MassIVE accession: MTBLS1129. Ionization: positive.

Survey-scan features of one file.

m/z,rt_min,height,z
255.945,1.38,1.0e4,-
257.975,1.39,1.3e4,-
165.045,1.39,4.0e3,-
308.046,1.45,1.0e4,-
322.054,1.45,9.7e3,-
306.081,1.46,3.7e4,-
284.099,1.46,2.3e4,-
159.027,1.47,1.4e4,-
482.998,1.47,6.9e3,-
621.119,1.47,5.4e3,1
370.028,1.47,4.9e3,-
353.040,1.47,3.9e4,1
220.999,1.47,2.9e4,-
574.161,1.47,2.8e4,1
309.042,1.47,6.5e3,1
135.030,1.47,6.5e3,-
368.049,1.47,5.8e3,-
237.989,1.47,5.3e3,-
559.392,1.48,1.3e4,-
371.051,1.48,1.3e4,1
193.003,1.48,7.6e3,-
269.086,1.48,7.2e3,-
638.110,1.48,4.7e3,1
412.076,1.48,1.2e4,-
429.066,1.48,9.3e3,1
119.035,1.48,8.9e3,-
229.152,1.48,6.4e3,-
154.020,1.48,4.5e3,2
205.021,1.48,4.1e3,-
258.130,1.49,4.1e3,-
388.040,1.49,4.0e3,-
599.086,1.52,4.3e4,-
362.889,1.52,2.4e4,-
88.953,1.52,2.2e4,-
141.000,1.52,1.6e4,-
285.104,1.52,1.3e4,-
77.039,1.52,1.2e4,-
194.154,1.52,1.0e4,-
350.835,1.52,7.3e3,-
220.876,1.52,6.4e3,-
368.845,1.52,5.8e3,-
280.095,1.52,4.8e3,-
257.975,1.53,1.3e4,-
239.966,1.54,4.3e3,-
257.979,1.55,1.2e4,-
110.008,1.57,1.6e4,-
236.070,1.58,1.8e4,-
257.975,1.58,1.2e4,-
145.001,1.62,5.1e3,-
254.997,1.63,4.0e3,-
157.103,1.66,4.2e3,-
185.559,1.66,3.7e3,-
338.948,1.67,3.8e3,-
291.964,1.68,3.9e3,-
257.979,1.69,1.3e4,-
158.961,1.70,4.7e3,-
273.955,1.70,2.8e4,-
220.023,1.70,1.3e4,-
257.975,1.71,1.3e4,-
88.024,1.71,4.6e3,-
272.936,1.71,4.0e3,-
130.016,1.71,4.2e3,-
236.070,1.72,1.8e4,-
108.536,1.72,5.4e3,-
195.962,1.72,4.8e3,-
239.969,1.72,4.0e3,-
118.122,1.72,1.0e4,-
290.944,1.74,1.3e4,-
254.997,1.74,5.0e3,-
203.034,1.74,2.2e4,-
160.987,1.74,1.7e4,-
274.965,1.74,4.9e3,-
162.007,1.75,6.2e3,-
204.045,1.75,4.6e3,-
128.019,1.75,2.9e4,-
187.055,1.75,1.3e4,1
334.026,1.76,7.2e3,1
291.057,1.76,8.9e3,-
134.117,1.77,2.0e4,-
79.018,1.77,1.2e4,-
293.072,1.77,4.0e3,-
275.073,1.77,1.4e4,-
250.080,1.77,4.0e3,-
257.975,1.78,1.3e4,-
159.027,1.78,5.8e3,-
920.274,1.79,4.4e3,2
350.659,1.80,6.6e3,2
257.979,1.80,1.2e4,-
239.966,1.80,4.6e3,-
285.667,1.81,3.8e3,2
412.254,1.82,4.1e3,1
231.907,1.82,3.7e3,-
167.011,1.82,9.3e3,-
192.064,1.84,7.3e3,-
146.058,1.84,4.1e3,-
209.090,1.84,3.7e3,-
603.259,1.85,3.7e3,-
630.084,1.87,4.4e4,1
327.060,1.87,2.8e4,2
668.030,1.87,1.8e4,-
334.518,1.87,1.1e4,-
338.048,1.87,9.2e3,2
388.012,1.87,8.3e3,2
652.061,1.87,7.1e3,-
397.012,1.87,6.6e3,-
383.010,1.87,5.8e3,-
367.562,1.87,4.1e3,2
675.089,1.87,3.9e3,1
347.047,1.87,3.7e3,2
653.110,1.87,3.4e4,1
346.033,1.87,3.3e4,2
542.067,1.87,3.1e4,1
355.038,1.87,2.5e4,2
112.050,1.87,2.4e4,-
136.062,1.87,2.0e4,-
278.071,1.87,8.7e3,-
691.063,1.87,8.5e3,-
375.551,1.87,5.9e3,2
268.103,1.87,5.6e3,-
330.058,1.87,5.2e3,-
487.751,1.87,4.4e3,-
263.354,1.87,4.4e3,-
518.056,1.88,7.6e3,1
324.059,1.88,5.4e3,-
420.079,1.88,3.9e3,-
152.056,1.88,4.7e4,-
669.106,1.88,4.6e4,1
354.030,1.88,2.8e4,-
550.117,1.88,1.1e4,1
335.057,1.88,1.1e4,-
153.040,1.88,1.1e4,-
556.004,1.88,9.7e3,-
307.063,1.88,6.5e3,-
363.034,1.88,5.4e3,2
632.097,1.88,4.4e3,2
405.009,1.88,3.7e3,2
479.580,1.89,3.3e4,2
498.553,1.89,1.9e4,2
480.077,1.89,1.3e4,2
707.049,1.89,6.9e3,-
517.528,1.89,6.7e3,-
219.080,1.89,5.0e3,-
263.068,1.89,1.6e4,-
310.176,1.89,9.8e3,1
738.371,1.89,7.5e3,-
487.576,1.89,7.1e3,2
506.552,1.89,5.4e3,2
490.571,1.89,5.1e3,2
716.391,1.90,7.8e3,-
468.065,1.90,5.5e3,-
254.161,1.90,3.7e3,-
654.096,1.90,1.9e4,1
333.994,1.90,1.1e4,-
487.039,1.90,7.1e3,-
245.061,1.90,6.2e3,-
935.117,1.90,3.8e3,1
95.049,1.91,3.9e4,1
118.065,1.91,3.4e4,-
369.112,1.91,2.9e4,1
120.336,1.91,2.5e4,-
149.060,1.91,2.4e4,1
102.046,1.91,1.5e4,-
91.053,1.91,1.4e4,1
267.029,1.91,1.4e4,-
119.072,1.91,1.2e4,-
131.049,1.91,9.9e3,-
188.068,1.91,9.9e3,-
204.036,1.91,9.1e3,-
302.000,1.91,8.0e3,-
93.069,1.91,7.3e3,-
234.059,1.91,7.3e3,1
453.065,1.91,6.5e3,1
77.038,1.91,6.3e3,-
572.141,1.91,6.1e3,-
391.095,1.91,4.7e3,-
272.021,1.91,4.1e3,-
117.057,1.91,3.7e3,-
302.004,1.91,7.7e3,-
210.050,1.91,4.2e3,-
491.585,1.92,7.9e3,2
510.557,1.92,4.6e3,2
447.596,1.92,4.6e3,-
439.597,1.92,1.1e4,-
458.571,1.92,6.1e3,-
294.536,1.92,4.9e3,-
611.585,1.92,4.0e3,-
589.138,1.93,2.3e4,1
573.143,1.93,2.1e4,1
306.050,1.93,1.5e4,2
314.045,1.93,7.2e3,2
476.037,1.93,6.7e3,-
592.610,1.93,5.1e3,-
336.070,1.93,3.2e4,1
462.102,1.93,1.1e4,-
315.054,1.93,4.9e3,2
367.149,1.94,2.4e4,-
617.203,1.94,1.3e4,1
440.092,1.94,1.3e4,2
298.115,1.94,1.1e4,-
459.065,1.94,6.7e3,-
600.604,1.94,6.1e3,2
581.096,1.94,4.4e3,2
600.067,1.94,4.3e3,-
440.966,1.95,7.3e3,2
587.618,1.95,7.1e3,3
441.215,1.95,6.9e3,2
467.057,1.95,6.2e3,-
308.686,1.95,5.8e3,2
236.070,1.95,5.2e3,-
459.599,1.96,9.7e3,2
478.572,1.96,6.5e3,-
392.712,1.96,5.3e3,2
448.085,1.96,5.2e3,2
401.212,1.96,4.2e3,-
240.102,1.96,3.6e4,1
262.083,1.96,7.9e3,-
593.105,1.96,4.1e3,-
412.696,1.96,3.8e3,2
136.062,1.97,2.6e4,-
342.165,1.97,5.5e3,-
447.551,1.97,4.1e3,-
612.075,1.97,6.4e3,-
346.963,1.97,4.8e3,2
315.545,1.97,4.6e3,-
526.181,1.97,4.1e3,-
574.128,1.98,3.3e4,1
263.596,1.98,1.8e4,2
306.542,1.98,9.9e3,2
328.696,1.98,1.1e4,2
590.123,1.98,4.3e3,-
523.225,1.99,1.3e4,2
509.220,1.99,1.3e4,2
534.215,1.99,1.0e4,2
487.239,1.99,7.6e3,2
305.087,1.99,6.7e3,1
465.704,1.99,6.6e3,-
408.221,1.99,5.3e3,-
236.073,1.99,5.3e3,-
282.119,1.99,5.1e3,-
498.230,1.99,4.7e3,2
368.723,1.99,4.7e3,2
443.721,1.99,4.5e3,2
265.080,1.99,4.3e3,-
364.525,2.00,4.2e3,-
526.935,2.00,3.8e3,-
237.087,2.00,3.7e3,-
601.771,2.01,1.2e4,2
612.758,2.01,9.0e3,2
416.169,2.01,3.8e3,-
364.873,2.01,1.1e4,-
669.725,2.01,5.2e3,-
586.317,2.01,4.7e3,-
669.323,2.01,3.7e3,-
318.879,2.02,1.0e4,-
407.213,2.02,9.4e3,-
88.023,2.02,7.0e3,-
231.907,2.02,6.9e3,-
601.096,2.02,5.5e3,-
100.112,2.02,5.3e3,-
558.104,2.02,6.2e3,3
669.525,2.02,5.8e3,-
381.699,2.02,5.5e3,-
557.936,2.02,4.3e3,3
370.729,2.04,4.5e3,2
427.225,2.04,2.1e4,-
257.979,2.04,1.1e4,-
337.196,2.05,3.8e3,2
472.239,2.06,2.5e4,1
438.742,2.06,1.9e4,2
427.749,2.06,1.0e4,2
137.046,2.06,5.7e3,-
255.598,2.06,5.0e3,-
236.070,2.07,5.0e3,-
446.905,2.07,3.7e3,3
202.013,2.07,6.3e3,-
358.695,2.07,3.7e3,2
257.975,2.08,1.1e4,1
318.166,2.08,8.3e3,2
417.713,2.09,9.2e3,2
469.723,2.09,4.1e3,2
298.039,2.09,4.0e3,-
239.969,2.09,6.3e3,-
220.117,2.11,1.8e4,-
195.121,2.11,1.4e4,-
233.077,2.11,9.8e3,-
242.097,2.11,5.1e3,-
201.129,2.11,4.1e3,-
239.966,2.13,6.2e3,-
449.206,2.13,4.5e3,-
252.071,2.14,8.5e3,-
298.044,2.14,3.7e3,-
424.195,2.15,2.1e4,2
409.171,2.15,1.2e4,2
220.023,2.15,6.1e3,-
413.201,2.15,5.0e3,2
803.413,2.15,4.6e3,1
402.210,2.15,4.2e3,2
247.128,2.16,1.1e4,-
409.884,2.17,4.0e3,3
431.533,2.17,1.3e4,3
185.022,2.17,1.2e4,-
635.804,2.17,9.4e3,2
624.813,2.17,4.5e3,2
239.966,2.18,6.9e3,-
485.251,2.18,6.7e3,3
705.387,2.18,5.7e3,2
267.169,2.18,5.3e3,-
390.206,2.18,5.1e3,3
506.460,2.18,4.7e3,-
314.192,2.18,4.5e3,2
506.259,2.18,4.0e3,-
239.969,2.18,7.2e3,-
236.070,2.18,5.0e3,-
207.111,2.20,4.3e3,-
345.195,2.20,4.1e3,2
389.238,2.20,6.3e3,-
201.043,2.20,4.7e3,-
298.043,2.21,3.9e3,-
257.975,2.22,1.1e4,-
433.562,2.22,4.0e3,3
297.169,2.22,1.2e4,2
231.907,2.22,4.4e3,-
228.100,2.23,7.0e3,2
439.229,2.23,3.8e3,-
365.213,2.23,3.0e4,2
236.073,2.23,4.6e3,-
517.259,2.23,4.4e3,-
384.184,2.23,4.3e3,2
402.190,2.24,4.8e3,2
391.190,2.24,4.3e3,2
302.195,2.24,3.5e4,1
485.357,2.24,7.8e3,1
272.936,2.26,6.9e3,-
218.151,2.26,5.6e3,-
142.976,2.27,1.4e4,-
139.018,2.27,1.3e4,-
257.975,2.27,1.0e4,-
118.122,2.27,6.3e3,-
229.155,2.27,5.9e3,-
318.175,2.27,5.0e3,3
239.966,2.28,7.8e3,-
181.072,2.28,6.7e3,1
476.760,2.28,6.3e3,-
257.979,2.28,1.1e4,-
231.910,2.28,4.5e3,-
462.215,2.28,4.4e3,3
297.493,2.28,3.8e3,-
454.738,2.29,8.6e3,2
272.933,2.29,7.5e3,-
636.297,2.30,1.0e4,2
647.287,2.30,6.9e3,2
636.795,2.30,5.9e3,2
340.683,2.30,5.7e3,2
201.110,2.30,4.8e3,-
439.187,2.30,4.7e3,3
298.097,2.30,3.3e4,1
136.061,2.30,1.1e4,-
364.956,2.30,6.8e3,2
486.272,2.30,3.9e3,3
477.256,2.31,6.6e3,3
320.079,2.31,4.4e3,-
70.012,2.31,5.8e3,-
394.222,2.31,5.4e3,-
230.141,2.31,5.1e3,-
393.970,2.32,6.2e3,2
524.956,2.32,6.2e3,3
485.357,2.33,4.5e4,1
346.220,2.33,8.5e3,1
205.097,2.34,4.2e4,1
170.060,2.34,3.3e4,1
243.184,2.34,2.4e4,2
289.049,2.34,2.4e4,-
159.092,2.34,2.1e4,-
117.056,2.34,1.7e4,-
132.081,2.34,1.7e4,1
188.318,2.34,1.7e4,-
115.053,2.34,1.5e4,-
142.064,2.34,1.0e4,-
306.038,2.34,9.3e3,1
229.155,2.34,8.7e3,-
373.000,2.34,8.7e3,-
329.192,2.34,7.2e3,3
145.083,2.34,6.8e3,-
447.135,2.34,6.6e3,-
493.287,2.34,5.6e3,2
160.076,2.34,4.5e3,-
622.328,2.34,2.6e4,1
622.074,2.34,2.1e4,2
227.078,2.34,1.4e4,-
130.064,2.34,1.3e4,1
498.064,2.34,1.1e4,-
622.827,2.34,9.4e3,-
497.863,2.34,9.2e3,-
498.263,2.34,7.4e3,-
284.071,2.34,7.0e3,-
302.081,2.34,6.6e3,-
631.814,2.34,5.6e3,-
796.296,2.34,5.0e3,1
442.991,2.34,4.8e3,-
443.244,2.34,4.5e3,-
